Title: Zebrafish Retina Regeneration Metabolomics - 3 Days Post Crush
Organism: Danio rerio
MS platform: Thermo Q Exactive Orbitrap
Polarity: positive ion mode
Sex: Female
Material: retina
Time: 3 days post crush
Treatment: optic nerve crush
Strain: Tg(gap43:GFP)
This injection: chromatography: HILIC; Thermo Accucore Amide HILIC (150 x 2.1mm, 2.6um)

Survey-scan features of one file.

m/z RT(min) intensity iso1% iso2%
161.011 5.54 4.9e5 - -
318.191 5.54 3.1e5 - -
165.055 5.54 3.0e5 - -
256.094 5.54 3.0e5 - -
124.052 5.54 2.1e5 - -
425.915 5.54 2.0e5 - -
257.993 5.56 6.6e5 10 15
526.757 5.56 2.2e5 - -
442.796 5.56 1.6e5 - -
144.102 5.58 1.9e6 - -
274.873 5.58 7.0e5 - -
188.139 5.58 4.2e5 - -
214.130 5.58 3.4e5 - -
211.155 5.58 3.3e5 - -
255.105 5.58 2.3e5 - -
246.133 5.58 1.7e5 - -
276.871 5.58 1.6e5 - -
132.905 5.58 1.5e5 - -
276.180 5.59 9.2e5 13 -
244.947 5.59 2.7e5 - -
318.899 5.59 2.6e5 - -
190.912 5.59 2.2e5 - -
112.896 5.61 3.3e5 - -
103.087 5.61 3.1e5 - -
157.097 5.61 2.0e5 - -
152.071 5.61 1.7e5 - -
237.988 5.61 1.7e5 - -
258.899 5.61 1.5e5 - -
132.102 5.63 2.4e6 - -
162.076 5.63 8.1e5 7 -
183.124 5.63 5.4e5 - -
295.122 5.63 4.0e5 - -
198.124 5.63 2.3e5 - -
228.973 5.63 2.0e5 - -
302.925 5.63 1.9e5 - -
222.014 5.63 1.9e5 - -
231.145 5.63 1.7e5 - -
150.977 5.65 9.7e5 - -
217.118 5.65 3.9e5 - -
249.037 5.65 3.7e5 - -
